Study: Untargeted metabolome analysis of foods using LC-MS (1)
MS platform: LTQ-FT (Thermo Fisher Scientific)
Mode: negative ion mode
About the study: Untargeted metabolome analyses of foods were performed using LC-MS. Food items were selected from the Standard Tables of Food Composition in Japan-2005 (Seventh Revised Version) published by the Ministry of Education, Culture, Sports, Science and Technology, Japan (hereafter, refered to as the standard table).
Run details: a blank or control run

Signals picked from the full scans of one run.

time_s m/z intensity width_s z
3995 394.586 9.5e2 77 -
3999 789.174 1.3e3 20 -
3999 613.818 1.1e3 24 -
3999 690.549 8.3e2 33 -
3999 243.160 7.8e2 61 -
3999 331.195 7.1e2 33 -
4005 690.537 1.7e3 30 -
4005 789.194 6.6e2 14 -
4005 327.218 6.0e2 111 -
4005 345.228 5.5e2 57 -
4012 299.186 1.0e3 34 -
4015 289.184 2.1e3 84 -
4015 406.902 7.8e2 185 -
4015 502.197 6.4e2 54 -
4019 690.501 1.8e3 14 -
4019 460.342 6.3e2 57 -
4019 453.253 5.6e2 114 -
4022 375.257 7.1e2 81 -
4026 1109.515 5.6e2 30 -
4029 371.226 1.1e3 24 -
4032 317.215 9.6e2 249 -
4036 331.195 1.3e3 40 -
4039 613.776 2.0e3 27 -
4039 552.398 1.4e3 34 -
4039 394.575 1.1e3 24 -
4039 424.926 1.1e3 24 -
4039 460.337 8.2e2 34 -
4039 339.200 7.8e2 165 -
4039 1104.779 7.2e2 47 -
4042 613.765 2.1e3 37 -
4042 424.915 1.1e3 20 -
4042 394.565 1.0e3 37 -
4042 502.174 7.1e2 47 -
4046 552.389 1.5e3 23 -
4046 789.121 1.4e3 34 -
4046 1380.927 9.6e2 27 -
4046 920.636 9.2e2 23 -
4046 690.469 8.8e2 17 -
4046 552.382 6.3e2 17 -
4049 1380.955 1.0e3 40 -
4049 394.569 9.4e2 27 -
4052 424.920 9.4e2 24 -
4052 280.983 6.0e2 78 -
4056 690.484 2.0e3 30 -
4056 357.247 1.3e3 81 1
4056 613.757 1.1e3 37 -
4056 367.195 6.2e2 161 -
4059 373.045 7.9e2 20 -
4062 359.262 5.8e2 97 -
4062 299.027 5.5e2 17 -
4066 690.517 1.8e3 20 -
4066 613.795 1.7e3 51 -
4066 789.163 1.3e3 37 -
4066 1381.002 1.1e3 20 -
4066 424.935 8.0e2 20 -
4066 394.581 7.3e2 20 -
4066 920.687 6.9e2 37 -
4066 502.199 6.5e2 20 -
4066 1348.939 6.2e2 44 -
4069 613.783 1.8e3 24 -
4069 550.141 7.6e2 316 -
4069 460.342 6.1e2 17 -
4073 690.502 1.8e3 37 -
4073 789.144 1.4e3 68 -
4076 552.420 1.2e3 37 -
4076 424.941 9.8e2 27 -
4076 394.587 9.5e2 34 -
4079 371.226 1.3e3 54 -
4079 387.221 6.5e2 61 -
4090 325.184 1.1e3 44 1
4093 552.406 1.2e3 75 -
4093 357.247 1.2e3 24 1
4093 1380.970 9.7e2 24 -
4100 375.257 9.2e2 122 -
4100 453.253 6.8e2 175 -
4103 613.800 8.3e2 20 -
4103 1104.792 7.7e2 58 -
4107 371.226 1.4e3 61 -
4110 396.242 9.3e2 20 -
4113 339.236 9.1e2 91 -
4113 345.228 7.3e2 78 -
4117 373.045 1.5e3 20 -
4117 460.329 7.8e2 14 -
4117 1109.637 5.2e2 27 -
4120 920.666 7.7e2 68 -
4120 299.027 7.0e2 24 -
4120 1348.937 5.4e2 17 -
4124 359.262 6.5e2 151 -
4124 405.268 5.3e2 64 -
4130 357.247 1.5e3 57 -
4130 502.233 6.0e2 91 -
4134 690.492 1.2e3 27 -
4134 394.570 7.4e2 40 -
4137 613.810 1.5e3 24 -
4137 552.428 1.4e3 17 -
4137 424.950 6.7e2 20 -
4140 421.263 1.1e3 145 1
4140 424.945 1.1e3 24 -
4140 394.595 9.6e2 44 -
4140 1381.017 9.5e2 37 -
4140 313.239 5.1e2 58 -
4144 424.941 8.5e2 50 -
4147 613.771 1.1e3 17 -
4147 339.236 9.3e2 34 -
4151 552.418 1.3e3 44 -
4151 920.687 8.7e2 34 -
4151 394.582 7.8e2 17 -
4151 269.176 5.8e2 98 -
4151 467.232 5.3e2 145 -
4151 552.138 5.2e2 111 -
4154 613.795 1.9e3 20 -
4154 407.247 6.4e2 189 -
4157 690.535 1.3e3 17 -
4157 424.950 7.1e2 13 -
4164 394.574 1.0e3 73 -
4164 920.658 7.4e2 30 -
4164 460.335 7.1e2 57 -
4164 1104.785 6.3e2 20 -
4171 613.803 1.1e3 17 -
4171 690.529 1.1e3 13 -
4171 424.944 8.2e2 10 -
4171 271.192 5.2e2 47 -
4174 371.226 1.5e3 73 -
4177 424.925 8.9e2 50 -
4177 403.252 7.5e2 184 -
4177 265.051 6.1e2 24 -
4181 424.936 1.0e3 33 -
4181 339.200 9.5e2 138 -
4188 789.155 1.6e3 47 -
4188 355.231 8.2e2 231 -
4191 613.764 2.0e3 23 -
4191 552.393 1.3e3 13 -
4191 394.568 1.0e3 24 -
4191 424.919 9.6e2 30 -
4191 1104.763 7.9e2 30 -
4191 269.176 7.0e2 67 -
4191 502.177 6.8e2 50 -
4194 1380.934 1.0e3 23 -
4194 403.216 6.4e2 137 -
4198 552.399 1.1e3 16 -
4201 690.480 1.8e3 23 -
4204 1266.988 6.6e2 60 -
4204 450.225 5.4e2 188 -
4208 257.176 5.6e2 43 -
4211 339.236 1.0e3 57 -
4211 405.268 5.3e2 23 -
4211 285.189 5.1e2 26 -
4214 789.151 1.7e3 13 -
4214 424.933 1.1e3 33 -
4214 920.672 9.6e2 50 -
4214 1104.795 8.4e2 23 -
4214 460.336 8.1e2 56 -
4214 1348.939 7.4e2 33 -
4214 359.208 6.2e2 36 -
4217 1380.982 1.1e3 56 -
4217 460.346 9.8e2 20 -
4221 789.167 1.6e3 56 -
4221 552.423 1.4e3 30 -
4221 424.943 1.1e3 20 -
4221 394.589 1.1e3 23 -
4224 613.802 2.0e3 30 -
4224 613.811 8.2e2 46 -
4224 394.593 6.4e2 17 -
4227 271.174 1.9e3 46 -
4227 345.228 1.2e3 204 -
4227 424.947 6.1e2 23 -
4227 348.229 5.4e2 27 -
4231 292.983 8.1e2 33 -
4231 475.214 6.5e2 60 -
4234 353.215 1.9e3 265 -
4234 371.226 1.3e3 13 -
4234 467.232 6.0e2 30 -
4237 424.928 7.2e2 27 -
4237 670.714 5.2e2 70 -
4241 1348.939 8.2e2 26 -
4244 339.200 1.0e3 49 -
4244 590.972 6.5e2 37 -
4244 453.271 5.8e2 27 -
4247 613.788 1.9e3 37 -
4247 371.226 1.6e3 30 -
4247 417.231 6.5e2 33 -
4250 690.508 1.9e3 17 -
4250 519.965 5.3e2 160 -
4254 502.178 7.4e2 33 -
4254 304.203 5.2e2 40 -
4257 339.236 9.2e2 67 -
4257 460.343 9.1e2 51 -
4257 502.195 6.9e2 57 -
4260 325.202 5.9e2 70 -
4264 613.774 1.8e3 13 -
4264 357.247 1.7e3 137 -
4264 552.396 1.2e3 37 -
4264 424.922 1.0e3 33 -
4267 285.189 6.1e2 20 -
4270 424.941 1.1e3 23 -
4270 460.351 9.0e2 27 -
4270 331.249 6.9e2 37 -
4274 345.210 9.9e2 47 -
4274 530.967 6.3e2 20 -
4277 552.407 1.1e3 34 -
4277 394.579 9.8e2 27 -
4277 1104.790 6.7e2 27 -
4277 368.275 5.4e2 97 -
4281 690.505 1.7e3 34 -
4281 371.226 1.6e3 51 1
4281 638.953 8.7e2 64 -
4281 269.176 8.0e2 87 -
4281 375.257 7.6e2 74 -
4288 285.189 5.6e2 41 -
4294 789.150 1.3e3 40 -
4298 251.071 1.1e3 27 -
4298 359.262 8.0e2 71 -
4298 285.207 6.4e2 113 -
4298 313.238 5.6e2 91 -
4301 690.481 7.2e2 24 -
4301 405.268 5.7e2 23 -
4304 613.803 1.9e3 57 -
4304 552.424 1.0e3 37 -
4304 394.591 7.3e2 40 -
4304 502.205 5.7e2 44 -
4304 357.210 5.2e2 93 -
4308 407.266 7.0e2 114 -
4308 1109.857 5.2e2 33 -
4311 613.826 1.7e3 43 -
4311 373.242 1.0e3 278 -
4311 304.203 5.5e2 75 -
4314 339.200 1.2e3 71 1
4314 552.139 7.6e2 23 -
4314 325.202 5.8e2 80 -
4321 690.532 2.0e3 44 -
4321 1381.014 1.2e3 50 -
4321 552.430 1.2e3 37 -
4321 394.594 9.9e2 40 -
4321 502.209 7.6e2 23 -
4324 613.812 2.0e3 30 -
4324 690.539 1.7e3 47 -
4324 435.242 1.3e3 350 -
4324 789.181 1.3e3 30 -
4324 1381.051 9.5e2 23 -
4324 424.953 8.9e2 40 -
4324 470.243 6.8e2 53 -
4324 502.217 6.2e2 36 -
4328 920.695 7.7e2 23 -
4328 1348.939 6.9e2 27 -
4331 424.959 9.7e2 13 -
4331 313.238 5.5e2 36 -
4334 357.247 1.9e3 93 -
4334 460.358 5.9e2 20 -
4334 453.253 5.5e2 84 -
4334 271.228 5.3e2 87 -
4338 371.226 1.8e3 20 -
4338 424.942 9.4e2 23 -
4338 460.355 7.9e2 63 -
4338 520.090 5.9e2 524 -
4344 613.790 2.0e3 23 -
4344 550.141 7.4e2 96 -
4344 460.346 7.0e2 20 -
4344 467.232 6.9e2 20 -
4344 405.268 5.7e2 26 -
4348 371.226 1.8e3 20 -
4348 690.491 1.7e3 10 -
4348 613.773 1.5e3 23 -
4348 789.128 1.2e3 13 -
4348 421.263 1.2e3 213 -
4348 460.335 5.9e2 30 -
4348 502.180 5.5e2 29 -
4351 1380.978 1.1e3 23 -
4354 407.284 6.2e2 118 -
4354 201.149 5.5e2 50 -
4358 201.150 8.1e2 30 -
4358 502.188 7.2e2 16 -
4361 613.783 2.1e3 19 -
4361 424.930 1.2e3 22 -
4361 460.340 8.9e2 16 -
4361 1104.794 7.6e2 26 -
4367 335.205 6.2e2 82 -
4376 502.194 2.1e3 10 -
4376 630.011 1.8e3 19 -
4378 613.837 1.9e3 10 -
4378 251.060 1.2e3 13 -
4383 711.656 1.9e3 22 -
4383 563.397 1.8e3 20 -
4383 223.076 1.4e3 14 -
4383 249.005 1.1e3 10 -
4383 373.242 1.0e3 43 -
4385 251.656 1.7e3 33 -
4385 250.488 1.5e3 25 -
4387 450.226 2.0e3 36 -
4387 303.218 1.6e3 22 -
4389 613.749 2.1e3 18 -
4389 249.001 1.4e3 18 -
4392 562.991 2.1e3 20 -
4392 251.056 1.9e3 20 -
4392 251.094 1.6e3 19 -
4392 254.079 1.6e3 38 -
4392 251.089 1.5e3 23 -
4392 251.086 1.5e3 25 -
4392 251.053 1.3e3 28 -
4394 251.048 1.5e3 28 -
4396 917.332 2.0e3 18 -
4401 252.070 1.6e3 10 -
4401 250.063 1.4e3 13 -
4406 502.201 2.1e3 19 -
4408 706.231 1.3e3 16 -
4408 922.334 1.0e3 10 -
4416 460.339 1.2e3 31 -
4416 368.270 5.8e2 40 -
4416 297.153 5.4e2 46 -
4419 502.186 1.1e3 33 -
4419 552.385 7.7e2 38 -
4419 367.194 5.7e2 15 -
4425 421.263 1.4e3 50 -
4429 435.242 9.4e2 63 -
4429 375.257 7.6e2 31 -
4432 373.242 1.2e3 138 -
4435 424.919 9.2e2 20 -
4438 1348.940 8.1e2 19 -
4438 460.316 5.1e2 43 -
4442 613.809 1.6e3 26 -
4442 789.172 1.4e3 16 -
4445 355.231 8.5e2 326 -
4445 271.228 6.3e2 106 -
4445 354.219 6.1e2 52 -
4448 613.778 1.9e3 30 -
4448 424.923 1.0e3 26 -
4448 359.262 9.8e2 61 -
4448 460.333 8.5e2 26 -
4448 285.207 6.8e2 59 -
4455 690.492 1.9e3 20 -
4458 613.798 2.0e3 13 -
4458 341.252 6.9e2 70 -
4461 613.759 1.9e3 20 -
4461 394.565 1.1e3 20 -
4461 313.238 7.6e2 87 -
4464 303.218 9.1e2 148 -
4464 345.228 8.2e2 79 -
4464 1348.939 7.2e2 17 -
4464 281.082 5.7e2 20 -
4468 690.501 2.0e3 33 -
4468 424.931 9.8e2 23 -
4468 502.189 7.0e2 20 -
4468 467.232 6.1e2 55 -
4468 361.223 6.1e2 106 -
4468 385.205 5.7e2 130 -
4471 327.218 7.6e2 142 -
4471 480.495 6.8e2 30 -
4474 285.189 2.0e3 39 -
4474 613.794 2.0e3 26 -
4474 789.171 7.9e2 23 -
4474 361.242 5.9e2 17 -
4478 304.203 1.3e3 46 -
4478 920.673 8.3e2 20 -
4478 460.345 7.7e2 46 -
4478 417.229 7.0e2 30 -
4481 339.200 1.3e3 97 -
4481 339.236 1.3e3 96 -
4488 789.120 1.5e3 69 -
4488 394.568 1.0e3 30 -
4488 435.242 9.5e2 163 -
4488 502.174 7.8e2 20 -
4491 613.768 1.9e3 13 -
4491 359.262 1.1e3 36 -
4491 424.918 1.1e3 33 -
4491 920.639 9.2e2 20 -
4491 460.323 8.4e2 36 -
4494 552.396 1.2e3 20 -
4494 1104.765 7.3e2 43 -
4497 613.799 1.8e3 20 -
4497 1348.939 6.7e2 43 -
4501 789.135 1.4e3 16 -
4501 552.404 1.4e3 20 -
4504 394.575 8.0e2 53 -
4504 341.252 6.9e2 63 -
4510 613.793 1.9e3 13 -
4510 424.935 1.2e3 16 -
4510 439.219 8.5e2 46 -
4510 1109.927 5.4e2 26 -
4514 789.164 1.4e3 33 -
4514 299.205 6.8e2 93 -
4517 283.191 6.5e2 70 -
4520 339.236 1.5e3 36 -
4520 359.262 1.2e3 53 1
4524 297.153 6.3e2 56 -
4524 1266.987 5.5e2 20 -
4527 375.257 8.0e2 96 -
4534 613.781 1.7e3 30 -
4534 470.243 6.6e2 186 -
4537 690.492 1.9e3 30 -
4537 789.127 1.3e3 24 -
4537 552.396 1.2e3 24 -
4537 424.922 8.4e2 24 -
4537 502.184 7.8e2 56 -
4537 460.329 7.6e2 34 -
4537 1104.761 6.6e2 50 -
4540 339.236 1.3e3 17 -
4540 1365.979 1.1e3 619 -
4540 920.639 7.0e2 20 -
4544 1104.784 6.8e2 27 -
4544 502.233 5.6e2 86 -
4547 613.764 1.5e3 30 -
